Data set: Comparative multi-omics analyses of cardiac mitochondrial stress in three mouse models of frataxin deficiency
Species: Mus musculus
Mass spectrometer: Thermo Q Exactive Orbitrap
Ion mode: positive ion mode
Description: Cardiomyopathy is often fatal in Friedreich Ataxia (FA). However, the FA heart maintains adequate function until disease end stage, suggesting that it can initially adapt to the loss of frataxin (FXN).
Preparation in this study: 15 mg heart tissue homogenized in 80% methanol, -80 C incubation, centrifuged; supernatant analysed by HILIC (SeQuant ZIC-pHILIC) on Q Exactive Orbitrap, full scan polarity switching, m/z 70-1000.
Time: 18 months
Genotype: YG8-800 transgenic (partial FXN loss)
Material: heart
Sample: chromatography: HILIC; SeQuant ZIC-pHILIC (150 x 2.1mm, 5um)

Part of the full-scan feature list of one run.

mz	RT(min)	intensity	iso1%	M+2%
258.991	8.64	1.1e5	-	-
182.048	8.64	9.0e4	-	-
267.110	8.64	7.7e4	-	-
457.301	8.64	5.8e4	-	-
189.970	8.64	4.1e4	-	-
72.079	8.64	3.8e4	-	-
229.136	8.66	2.7e5	-	-
197.059	8.66	1.3e5	-	-
239.138	8.66	3.7e4	-	-
316.025	8.68	4.6e4	-	-
163.109	8.70	2.4e5	-	-
190.143	8.70	1.3e5	-	-
242.115	8.70	1.2e5	-	-
369.212	8.70	1.0e5	-	-
392.148	8.70	9.6e4	-	-
207.077	8.70	8.7e4	-	-
200.023	8.70	5.6e4	-	-
760.219	8.70	4.2e4	-	-
186.185	8.70	4.0e4	-	-
198.168	8.70	3.9e4	-	-
186.995	8.70	3.8e4	-	-
208.075	8.72	1.3e5	-	-
183.061	8.72	1.2e5	-	-
189.123	8.72	1.2e5	-	-
173.092	8.72	1.0e5	-	-
197.004	8.72	9.8e4	-	-
128.070	8.72	7.8e4	-	-
126.022	8.72	4.6e4	-	-
146.081	8.74	1.7e5	-	-
329.006	8.74	1.3e5	-	-
202.123	8.74	1.2e5	-	-
358.216	8.74	1.0e5	-	-
94.052	8.74	6.0e4	-	-
157.134	8.74	4.7e4	-	-
127.050	8.74	4.5e4	-	-
247.004	8.76	2.2e5	-	-
388.279	8.76	1.0e5	-	-
227.069	8.76	7.1e4	-	-
239.102	8.76	6.7e4	-	-
162.123	8.78	2.4e5	-	-
160.120	8.78	2.4e5	-	-
162.099	8.78	2.3e5	-	-
162.090	8.78	1.9e5	-	-
160.081	8.78	8.9e4	-	-
162.131	8.78	8.5e4	-	-
390.259	8.78	7.9e4	-	-
206.027	8.80	1.8e5	-	-
162.166	8.80	1.5e5	-	-
160.186	8.80	1.5e5	-	-
343.233	8.80	1.3e5	-	-
162.614	8.82	4.4e4	-	-
345.199	8.84	1.9e5	-	-
292.035	8.84	8.7e4	-	-
110.060	8.84	3.8e4	-	-
85.028	8.84	3.2e4	-	-
200.068	8.86	2.0e5	-	-
101.060	8.86	1.8e5	-	-
506.303	8.86	1.3e5	-	-
103.039	8.86	1.2e5	-	-
160.146	8.88	3.7e5	-	-
162.125	8.88	3.2e5	-	-
212.128	8.88	1.7e5	-	-
164.136	8.88	1.3e5	-	-
307.222	8.88	1.1e5	-	-
305.243	8.88	9.2e4	-	-
143.118	8.88	8.8e4	-	-
123.041	8.88	4.5e4	-	-
144.065	8.90	1.1e5	-	-
157.134	8.90	6.6e4	-	-
285.129	8.90	4.5e4	-	-
332.253	8.90	3.7e4	-	-
181.028	8.94	5.3e5	-	-
226.045	8.94	5.1e5	10	-
243.183	8.94	3.9e5	-	-
207.206	8.94	1.9e5	-	-
221.186	8.94	1.9e5	-	-
140.002	8.94	9.1e4	-	-
147.118	8.94	8.2e4	-	-
316.080	8.94	8.2e4	-	-
107.070	8.94	7.6e4	-	-
144.927	8.94	6.8e4	-	-
117.102	8.94	6.4e4	-	-
115.086	8.94	6.0e4	-	-
147.114	8.94	4.0e4	-	-
264.071	8.94	3.5e4	-	-
147.044	8.96	1.2e5	-	-
164.143	8.96	8.1e4	-	-
327.080	8.96	7.9e4	-	-
286.053	8.96	6.4e4	-	-
308.047	8.96	6.1e4	-	-
284.003	8.96	5.8e4	-	-
239.102	8.96	5.5e4	-	-
207.081	8.96	5.3e4	-	-
319.054	8.96	5.2e4	-	-
148.993	8.96	5.1e4	-	-
316.067	8.96	4.3e4	-	-
165.054	8.98	4.4e5	8	66
123.044	8.98	1.4e5	-	-
305.098	8.98	1.1e5	-	-
119.049	8.98	1.1e5	-	-
265.111	8.98	9.7e4	-	-
207.078	8.98	8.1e4	-	-
118.065	8.98	7.2e4	-	-
248.027	8.98	6.0e4	-	-
437.132	8.98	5.0e4	-	-
148.122	8.98	4.1e4	-	-
242.018	8.98	4.0e4	-	-
157.097	8.98	3.7e4	-	-
159.113	8.98	3.6e4	-	-
102.091	9.00	1.9e5	-	-
291.191	9.00	1.2e5	-	-
201.087	9.00	1.2e5	-	-
368.056	9.00	8.9e4	-	-
162.128	9.00	6.1e4	-	-
164.067	9.00	4.7e4	-	-
80.049	9.00	4.0e4	-	-
262.981	9.00	3.6e4	-	-
109.076	9.02	1.4e5	-	-
144.102	9.02	1.1e5	-	-
124.024	9.02	9.2e4	-	-
140.037	9.02	8.1e4	-	-
222.005	9.02	6.6e4	-	-
116.107	9.02	6.0e4	-	-
146.019	9.02	5.4e4	-	-
327.008	9.02	3.7e4	-	-
142.086	9.02	3.3e4	-	-
126.127	9.02	3.0e4	-	-
104.992	9.05	1.8e5	-	-
241.049	9.05	8.6e4	-	-
184.045	9.05	8.2e4	-	-
246.181	9.05	7.5e4	-	-
261.144	9.05	5.1e4	-	-
186.995	9.05	5.0e4	-	-
351.125	9.05	4.5e4	-	-
225.072	9.07	2.4e5	14	17
100.112	9.07	1.4e5	-	-
198.112	9.07	7.3e4	-	-
149.128	9.07	5.3e4	-	-
141.102	9.07	3.8e4	-	-
109.076	9.09	3.3e5	-	-
127.099	9.09	7.9e4	-	-
156.102	9.09	7.9e4	-	-
84.081	9.11	1.8e5	-	-
244.129	9.11	5.9e4	-	-
224.088	9.11	3.3e4	-	-
161.092	9.13	1.8e5	-	-
146.165	9.13	1.3e5	-	-
276.155	9.13	7.0e4	-	-
134.081	9.13	6.4e4	-	-
84.044	9.13	4.1e4	-	-
227.113	9.13	4.0e4	-	-
760.219	9.13	3.2e4	-	-
272.004	9.13	3.1e4	-	-
170.970	9.15	2.9e5	-	-
170.084	9.15	1.5e5	-	-
211.996	9.15	7.3e4	-	-
170.082	9.15	7.3e4	-	-
176.139	9.15	7.0e4	-	-
192.123	9.15	6.0e4	-	-
382.057	9.15	5.7e4	-	-
231.028	9.15	4.9e4	-	-
293.109	9.15	3.9e4	-	-
180.105	9.17	1.2e5	-	-
189.134	9.17	1.1e5	-	-
203.102	9.17	6.5e4	-	-
122.096	9.17	5.3e4	-	-
318.950	9.17	4.3e4	-	-
318.072	9.17	4.2e4	-	-
340.054	9.17	3.7e4	-	-
186.944	9.17	3.7e4	-	-
191.164	9.17	3.2e4	-	-
254.048	9.17	3.2e4	-	-
121.039	9.17	3.1e4	-	-
145.097	9.17	3.0e4	-	-
171.090	9.19	2.9e5	7	-
88.076	9.19	2.9e5	5	-
214.056	9.19	1.9e5	-	-
153.066	9.19	1.1e5	-	-
96.068	9.19	6.9e4	-	-
381.180	9.19	4.7e4	-	-
362.036	9.19	3.9e4	-	-
180.069	9.19	3.8e4	-	-
230.113	9.19	3.4e4	-	-
134.117	9.22	4.2e5	6	-
97.076	9.22	5.4e4	-	-
317.174	9.22	3.6e4	-	-
152.071	9.22	3.5e4	-	-
122.071	9.24	1.5e5	-	-
140.082	9.24	1.0e5	-	-
157.061	9.24	8.6e4	-	-
178.107	9.24	8.3e4	-	-
113.071	9.24	7.6e4	-	-
127.086	9.24	7.5e4	-	-
168.077	9.24	7.2e4	-	-
466.074	9.24	6.8e4	-	-
111.092	9.24	4.1e4	-	-
87.044	9.24	3.5e4	-	-
70.065	9.24	3.3e4	-	-
88.112	9.24	3.2e4	-	-
251.185	9.24	3.2e4	-	-
95.060	9.26	4.3e5	-	-
444.092	9.26	2.2e5	16	15
100.076	9.26	1.7e5	-	-
147.076	9.26	7.6e4	-	-
184.063	9.26	3.2e4	-	-
219.071	9.28	8.9e4	-	-
154.086	9.28	7.4e4	-	-
417.150	9.28	5.2e4	26	-
131.118	9.28	5.1e4	-	-
288.144	9.28	4.3e4	-	-
129.102	9.28	3.4e4	-	-
488.057	9.28	3.0e4	-	-
270.148	9.30	5.2e4	-	-
226.080	9.30	4.1e4	-	-
120.055	9.30	4.1e4	-	-
112.076	9.30	3.9e4	-	-
201.052	9.30	3.5e4	-	-
386.239	9.30	3.4e4	-	-
193.143	9.30	3.2e4	-	-
197.089	9.32	5.1e5	7	-
213.098	9.32	2.8e5	-	-
250.051	9.32	1.6e5	7	9
277.089	9.32	6.0e4	-	-
282.068	9.32	5.2e4	-	-
213.063	9.32	4.0e4	-	-
89.071	9.32	3.4e4	-	-
345.026	9.32	3.1e4	-	-
203.015	9.35	3.2e5	4	-
203.139	9.35	1.3e5	-	-
102.055	9.35	1.1e5	-	-
378.132	9.35	1.0e5	-	-
105.074	9.35	4.9e4	-	-
260.973	9.35	3.6e4	-	-
400.114	9.35	3.3e4	-	-
263.023	9.35	3.1e4	-	-
238.992	9.35	3.0e4	-	-
304.050	9.35	2.9e4	-	-
218.113	9.37	7.5e4	-	-
86.060	9.37	7.3e4	-	-
162.087	9.37	5.8e4	-	-
307.100	9.37	5.5e4	-	-
287.992	9.37	3.3e4	-	-
167.082	9.39	3.3e4	-	-
445.164	9.39	3.0e4	-	-
205.068	9.41	3.4e5	6	-
174.112	9.41	1.0e5	-	-
186.087	9.41	7.3e4	-	-
195.123	9.41	5.5e4	-	-
194.102	9.41	4.6e4	-	-
203.114	9.41	4.2e4	-	-
166.086	9.41	3.9e4	-	-
92.070	9.41	3.8e4	-	-
284.134	9.41	3.7e4	-	-
224.083	9.41	3.6e4	-	-
190.107	9.43	7.1e4	-	-
280.092	9.43	6.3e4	-	-
80.948	9.43	5.4e4	-	-
170.048	9.43	4.5e4	-	-
405.199	9.43	3.6e4	-	-
265.076	9.43	3.2e4	-	-
230.113	9.43	3.2e4	-	-
117.066	9.46	3.8e5	5	-
143.081	9.46	7.0e4	-	-
207.097	9.46	6.3e4	-	-
407.110	9.46	6.0e4	-	-
422.159	9.46	5.7e4	-	-
385.128	9.48	4.8e5	14	4
127.050	9.48	3.8e5	6	-
101.071	9.48	1.3e5	-	-
103.086	9.48	1.3e5	-	-
245.074	9.48	1.1e5	-	-
177.087	9.48	9.1e4	-	-
120.102	9.48	6.2e4	-	-
297.192	9.48	5.6e4	-	-
165.113	9.48	5.5e4	-	-
596.216	9.48	5.1e4	-	-
260.171	9.48	4.8e4	-	-
191.102	9.48	4.6e4	-	-
168.123	9.48	4.0e4	-	-
126.066	9.48	3.8e4	-	-
429.092	9.48	3.4e4	-	-
100.039	9.48	3.0e4	-	-
112.087	9.50	3.4e5	-	-
90.091	9.50	2.3e5	-	-
162.076	9.50	5.9e4	-	-
99.055	9.50	5.9e4	-	-
393.297	9.50	5.7e4	23	-
156.065	9.50	4.4e4	-	-
261.144	9.50	3.3e4	-	-
183.043	9.52	3.2e5	-	-
136.062	9.55	5.1e5	-	-
129.066	9.55	2.2e5	-	-
227.007	9.55	1.0e5	-	-
146.980	9.55	6.6e4	-	-
126.022	9.55	5.3e4	-	-
166.053	9.57	5.0e5	5	4
156.077	9.57	1.6e5	12	-
188.035	9.57	1.1e5	-	-
174.087	9.57	6.1e4	-	-
252.144	9.57	5.3e4	-	-
72.081	9.57	5.2e4	-	-
210.017	9.57	5.2e4	-	-
128.082	9.57	3.0e4	-	-
288.191	9.59	1.7e5	15	-
144.982	9.59	1.4e5	-	-
206.102	9.59	1.4e5	-	-
247.140	9.59	9.1e4	-	-
172.116	9.59	7.7e4	-	-
291.702	9.59	7.0e4	30	-
229.118	9.59	3.8e4	-	-
167.093	9.59	3.8e4	-	-
174.998	9.59	3.2e4	-	-
149.027	9.59	2.9e4	-	-
276.144	9.61	3.6e5	12	-
204.123	9.61	2.6e5	9	-
125.107	9.61	6.8e4	-	-
263.073	9.61	4.7e4	-	-
243.108	9.61	4.5e4	-	-
479.093	9.61	3.1e4	-	-
315.108	9.61	2.9e4	-	-
276.062	9.63	1.1e5	-	-
148.097	9.63	1.1e5	-	-
457.111	9.63	9.8e4	-	-
298.044	9.63	6.3e4	-	-
369.224	9.63	5.4e4	-	-
136.021	9.63	4.5e4	-	-
159.100	9.63	4.0e4	-	-
172.169	9.63	3.5e4	-	-
254.080	9.65	3.3e5	8	-
830.127	9.65	1.4e5	40	-
290.159	9.65	8.6e4	-	-
239.139	9.65	5.9e4	-	-
159.157	9.65	5.0e4	-	-
181.014	9.65	4.3e4	-	-
298.173	9.65	3.6e4	-	-
808.145	9.67	4.5e5	34	9
186.124	9.67	1.5e5	-	-
214.090	9.67	1.4e5	-	-
210.054	9.67	9.2e4	-	-
237.054	9.67	6.5e4	-	-
213.123	9.67	6.0e4	-	-
263.061	9.67	5.9e4	-	-
227.060	9.67	4.8e4	-	-
263.111	9.67	4.2e4	-	-
348.069	9.67	3.8e4	-	-
150.055	9.67	3.7e4	-	-
234.108	9.67	3.5e4	-	-
205.118	9.67	3.4e4	-	-
72.055	9.69	1.4e5	-	-
198.089	9.69	6.5e4	-	-
132.041	9.69	6.5e4	-	-
248.169	9.69	5.6e4	-	-
961.194	9.69	4.7e4	-	-
186.034	9.69	4.4e4	-	-
225.196	9.69	4.2e4	-	-
439.100	9.69	4.1e4	-	-
124.087	9.71	4.6e5	-	-
176.040	9.71	4.0e5	-	-
939.213	9.71	8.7e4	-	-
166.097	9.71	8.5e4	-	-
389.345	9.71	7.1e4	-	-
354.284	9.71	7.0e4	-	-
87.350	9.71	6.9e4	-	-
228.232	9.71	6.4e4	-	-
325.153	9.71	5.8e4	-	-
365.146	9.71	5.5e4	-	-
192.014	9.71	5.2e4	-	-
169.097	9.71	3.4e4	-	-
917.233	9.73	1.9e5	44	-
307.109	9.73	1.9e5	-	-
438.179	9.73	1.0e5	-	-
329.092	9.73	9.7e4	-	-
215.157	9.73	7.4e4	-	-
186.185	9.73	6.0e4	-	-
213.160	9.73	5.6e4	-	-
88.087	9.73	4.9e4	-	-
149.071	9.73	4.6e4	-	-
307.097	9.73	3.0e4	-	-
190.130	9.75	3.0e5	-	-
132.035	9.75	1.6e5	-	-
296.065	9.75	1.1e5	-	-
194.084	9.75	9.8e4	-	-
124.039	9.75	8.9e4	-	-
496.215	9.75	8.9e4	-	-
372.199	9.75	3.3e4	-	-
542.230	9.77	2.5e5	-	-
411.161	9.77	2.1e5	-	-
174.128	9.77	1.6e5	-	-
230.140	9.77	1.4e5	-	-
673.299	9.77	1.2e5	-	-
350.101	9.79	1.3e5	-	-
605.301	9.79	9.9e4	-	-
87.078	9.81	3.2e5	-	-
782.385	9.81	1.1e5	-	-
850.439	9.81	9.0e4	-	-
286.131	9.81	8.0e4	-	-
651.318	9.83	5.2e5	31	-
520.249	9.85	5.1e5	12	-
132.055	9.85	3.3e5	-	-
184.073	9.85	3.1e5	-	-
